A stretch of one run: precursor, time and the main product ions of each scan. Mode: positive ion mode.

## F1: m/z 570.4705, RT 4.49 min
88.114 100
385.214 84
177.108 29
517.422 28
553.409 22
535.438 21
133.083 20
147.066 19
385.186 18
89.058 15
367.195 12
553.433 11

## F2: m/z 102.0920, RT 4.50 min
60.048 100
102.094 85
60.084 19
58.069 8
74.098 7

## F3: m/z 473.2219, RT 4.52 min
417.158 100
473.220 43
361.096 14
147.021 13
305.033 6
229.001 6
165.031 5
147.117 4
210.992 4
117.010 2

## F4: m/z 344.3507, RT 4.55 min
344.351 100
327.078 56
327.009 16
250.996 7
174.991 6
98.985 6
327.199 5
228.091 2
229.104 2
215.025 2
152.062 2
233.036 2
88.110 1

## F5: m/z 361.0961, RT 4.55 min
361.095 100
223.052 28
240.984 16
147.019 10
305.034 10
279.113 6
193.043 5
215.143 5
159.025 5
141.067 5
91.063 4
57.074 4
187.031 4
287.023 3
91.050 3
229.002 3
305.018 3
205.036 3

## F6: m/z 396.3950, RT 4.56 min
59.063 100
396.390 93
88.113 69
337.315 15
338.346 7
379.311 5
295.174 3

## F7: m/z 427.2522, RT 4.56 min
427.248 100
164.986 20
247.059 18
179.000 18
261.077 3

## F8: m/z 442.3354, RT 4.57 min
442.333 100
111.026 59
169.071 36
169.064 30
127.058 26
425.240 6
425.316 6
102.123 6
93.068 6
424.370 5
105.065 3

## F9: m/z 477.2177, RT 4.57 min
417.159 100
335.176 60
361.095 42
279.114 33
271.205 20
305.034 19
223.051 19
215.143 14
477.217 6
213.162 5
243.173 5
159.080 3
193.040 3
147.116 3
205.042 2
297.126 2

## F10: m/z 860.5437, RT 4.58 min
361.272 100
385.273 92
860.536 73
843.510 36
825.507 31
807.510 8
269.224 6
807.480 4
387.293 4
359.244 3
203.175 2
801.449 2

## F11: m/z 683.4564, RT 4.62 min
623.317 100
683.463 20
511.191 18
567.254 18
622.314 15
510.189 14
566.252 6
509.187 4
455.129 4
454.128 3
621.319 3
336.182 3
280.120 3
272.210 3
337.187 2

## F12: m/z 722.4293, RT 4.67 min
621.310 100
722.424 93
102.129 22
509.185 8
565.249 6
433.154 2
453.121 2

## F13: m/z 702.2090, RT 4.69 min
702.213 100
355.069 80
371.102 70
429.087 51
445.121 48
341.017 35
281.051 24
266.998 19
644.289 18
223.063 15
667.175 14
297.086 11
207.033 8
643.291 7
651.145 5
519.138 4
315.093 4
503.092 3

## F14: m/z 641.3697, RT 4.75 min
624.318 100
512.194 14
568.256 14
511.190 10
567.252 4
623.315 3
455.129 3
456.131 3
510.188 2

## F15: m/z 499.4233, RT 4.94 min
499.425 100
464.379 45
338.276 30
439.359 27
439.341 20
59.063 19
441.300 18
373.973 14
201.147 10
337.283 8
202.151 8
441.344 5
464.095 3
81.076 3
482.391 2
264.235 2

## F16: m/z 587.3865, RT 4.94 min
587.391 100
527.330 2
552.421 1

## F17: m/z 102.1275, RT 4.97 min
60.049 100
102.130 100
60.084 17
58.068 8
74.099 6

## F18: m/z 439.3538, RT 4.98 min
379.139 100

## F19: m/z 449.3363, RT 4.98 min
449.338 100
59.063 48
431.397 14
431.421 2
164.111 2

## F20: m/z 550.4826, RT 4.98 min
550.480 100
88.114 55
383.366 15
494.248 11
132.141 9
533.400 8
507.399 8
438.197 7
532.398 6
507.375 6
165.091 5
438.184 3
429.375 3
95.089 3
100.110 2
88.073 2

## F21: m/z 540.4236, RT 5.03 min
540.425 100
327.201 8
88.115 6
480.286 5
102.132 3
100.113 2
135.086 2

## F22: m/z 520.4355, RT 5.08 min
88.113 100
485.405 64
503.279 20
184.073 19
502.385 16
179.177 13
467.399 13
433.158 12
503.310 12
485.379 12
221.032 10
102.126 9
165.091 8
503.377 7
503.411 7
177.089 5
89.060 5
135.083 5

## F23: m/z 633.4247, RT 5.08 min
633.425 100
616.177 70
571.179 27
498.155 13
573.151 8
555.144 6
615.162 5
560.157 4
618.155 4
560.141 4
498.137 4
556.144 3
497.153 3
559.140 3
511.160 2
543.145 2
503.356 2
605.176 2

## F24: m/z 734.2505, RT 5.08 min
616.175 100
638.158 98
674.226 18
594.168 18
521.143 10
656.169 6
734.253 5
593.459 4
557.161 3

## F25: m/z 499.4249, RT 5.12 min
499.423 100
439.354 34
482.342 34
59.063 23
464.379 22
373.971 18
464.401 13
464.421 13
372.970 11
464.099 10
379.293 9
481.256 8
59.072 6
482.376 5
482.404 5
439.336 5
338.285 4
345.927 2

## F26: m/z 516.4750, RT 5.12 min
456.289 100
481.374 45
458.402 38
481.357 26
458.416 25
59.059 13
174.148 8

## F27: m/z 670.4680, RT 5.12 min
653.456 100
670.469 96
519.371 39
385.291 24
501.359 22
119.088 20
239.235 12
617.195 12
635.456 9
635.512 7
367.282 4
353.269 4
640.170 3
135.080 3
311.259 2

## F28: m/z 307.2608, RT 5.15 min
307.258 100
187.021 19
124.082 8
265.121 6
113.063 6
290.124 3
228.201 3

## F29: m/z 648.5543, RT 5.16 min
391.284 100
373.275 98
355.263 84
648.555 42
337.253 16
631.531 11
319.240 4
159.116 4
631.447 3
145.099 2
613.493 2

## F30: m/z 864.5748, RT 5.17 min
864.568 100
363.291 53
365.305 51
847.539 48
387.289 48
385.275 36
361.273 15
389.306 15
829.533 14
846.550 6
806.544 6
822.518 4
624.500 4
819.526 3
826.920 3
811.516 3
805.457 2
804.468 2

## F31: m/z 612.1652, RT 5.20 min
281.051 100
355.066 76
612.161 53
297.082 49
595.131 25
223.064 21
207.032 10
266.998 7
299.061 6
371.102 5
373.078 5
191.004 3

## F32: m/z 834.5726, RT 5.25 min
834.564 100
313.274 54
649.518 53
641.512 18
385.274 11
311.237 9
489.306 7
623.500 6
561.305 5
293.226 5
817.549 1
227.178 1
239.238 1

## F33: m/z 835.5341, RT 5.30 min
650.520 100
313.273 25
649.517 20
642.519 12
314.277 12
386.277 5
385.274 4
312.240 4
311.234 4
641.514 4
624.499 4
489.305 3
818.536 3
294.229 3
490.313 3
293.226 2
562.300 2

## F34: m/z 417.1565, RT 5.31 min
417.156 100
361.092 13
223.059 10
279.112 9
147.111 7
229.007 7
400.369 5
205.041 3
215.147 2
213.160 2
159.027 2
88.120 1

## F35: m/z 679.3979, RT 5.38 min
619.179 100
618.185 18
617.174 9
59.063 8
184.073 8
649.184 5
560.171 4
618.153 2
621.361 2

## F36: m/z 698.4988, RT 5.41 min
698.497 100
638.159 37
653.439 36
119.086 13
413.322 7
533.377 6
521.137 5
594.191 5
594.168 4
337.283 3
519.373 3
594.146 2
638.302 2
639.456 2
557.461 2
656.196 2
635.429 2
533.407 1

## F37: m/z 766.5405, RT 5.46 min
623.500 100
339.288 16
313.272 14
184.074 9
749.513 9
577.500 8
625.517 8
337.271 7
576.501 7
577.519 7
731.515 6
749.488 6
749.543 4
748.520 2
341.310 2
267.209 2

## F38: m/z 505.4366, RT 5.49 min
505.437 100
59.064 48
429.378 19
428.371 9
445.381 7

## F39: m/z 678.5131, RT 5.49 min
618.181 100
184.074 70
617.183 12
549.487 5
633.344 5
559.171 4
617.165 3
618.248 3
558.172 3
429.368 2
617.219 2

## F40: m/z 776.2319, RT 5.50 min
776.229 100
371.100 39
355.072 33
445.118 19
429.092 18
281.054 15
503.110 15
341.017 14
717.442 14
617.177 12
593.451 11
741.194 10
266.999 5
519.145 5
616.179 5
223.065 5
297.087 4
184.074 3

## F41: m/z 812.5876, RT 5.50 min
812.586 100
601.518 50
339.290 23
754.537 21
337.272 20
619.530 16
627.526 15
626.525 5
184.074 4
515.323 3
625.513 2
513.303 2
795.550 1
777.562 1

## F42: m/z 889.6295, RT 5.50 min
759.570 100
889.625 65
871.621 28
682.547 4
442.297 4
519.322 2
807.499 2
629.554 2

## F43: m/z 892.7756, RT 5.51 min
429.373 100
165.091 59
892.768 29
615.525 25
446.401 19
389.304 16
762.580 13
875.550 6
614.518 6
874.632 5
613.517 5
761.580 3
205.124 2
875.599 2
179.108 2

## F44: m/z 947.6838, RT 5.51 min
947.689 100
759.563 15
469.370 11
624.515 11
911.611 11
759.589 4
885.504 4
871.602 4
830.561 4
871.636 4
930.594 3
165.088 3
889.618 3
447.363 3
429.379 3
59.062 3
164.066 3
930.551 1

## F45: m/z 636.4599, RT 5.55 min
619.427 100
619.451 49
601.480 47
430.375 42
119.085 34
337.200 19
583.454 16
429.371 14
619.476 12
499.347 10
485.351 7
431.380 6
184.076 6
619.136 6
165.093 6
340.290 5
601.451 5
353.276 4

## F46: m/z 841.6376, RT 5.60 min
754.537 100
625.520 19
184.072 12
624.504 9
824.547 7
783.561 4
386.273 2
385.274 2

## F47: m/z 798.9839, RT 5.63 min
184.074 100
613.519 64
614.520 23
739.471 19
780.547 18
615.490 14
624.504 11
327.291 8
185.076 7
391.290 6
287.224 6
383.328 4
339.278 4
124.998 4
796.011 3

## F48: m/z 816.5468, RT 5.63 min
816.553 100
627.534 27
184.073 14
673.520 6
599.505 5
799.543 5
804.545 3
341.309 2
361.270 2
758.575 1
798.556 1
757.413 1
758.548 1
429.380 1
363.290 1
729.535 1
781.515 1
757.435 1

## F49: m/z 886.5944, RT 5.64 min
828.539 100
828.587 61
103.087 33
184.075 30
626.519 30
828.500 27
826.474 27
826.534 27
701.519 19
701.545 19
361.275 18
618.162 18
616.184 18
100.114 14
810.592 13
755.516 13
616.169 12
124.996 11

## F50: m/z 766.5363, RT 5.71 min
577.518 100
766.531 75
623.502 71
625.498 22
749.522 14
184.073 5
624.497 4
313.272 2

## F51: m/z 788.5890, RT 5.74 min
730.539 100
788.589 49
577.520 35
184.074 18
647.504 10
339.292 4
313.275 4
603.532 2

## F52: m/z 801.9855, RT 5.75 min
219.175 100
184.073 34
781.554 11
784.527 10
220.179 9
743.459 7
785.533 7
619.465 6
780.556 6
731.540 5
185.076 4
203.144 4
782.552 4
730.548 3
782.579 2

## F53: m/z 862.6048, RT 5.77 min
804.552 100
862.603 25
184.073 11

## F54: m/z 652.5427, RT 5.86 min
652.536 100
617.513 47
339.289 20
599.502 13
335.262 10
261.217 5
635.464 4
243.209 3
261.231 3
265.249 2
617.562 2
119.085 2
177.125 1
173.130 1
635.510 1
247.242 1

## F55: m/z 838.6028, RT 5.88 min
653.539 100
780.551 29
652.534 21
651.532 12
184.072 5
697.513 3
830.568 3

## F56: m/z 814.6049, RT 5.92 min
756.553 100
629.541 71
628.537 14
184.073 14
627.534 9
603.536 8
339.290 6
342.308 4
341.306 3

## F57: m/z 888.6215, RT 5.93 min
830.568 100
888.622 22
184.072 11
628.540 3
757.560 3

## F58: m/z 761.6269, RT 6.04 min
703.574 100
184.074 37
185.075 5
620.462 4
186.077 3

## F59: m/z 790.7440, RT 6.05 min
649.509 100
369.352 67
404.389 22
184.074 12
648.506 9
757.556 8
756.553 7
607.469 6
731.459 6
782.566 6
647.508 5
780.553 4
781.551 3
703.572 3
783.567 3
605.542 2

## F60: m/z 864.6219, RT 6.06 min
806.567 100
864.612 27
184.073 12

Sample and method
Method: positive mode
Run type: pooled QC
Dataset: Metabolomics Workbench ST000674 - GNPS - Bmal1-ethanol based diet and liver injury
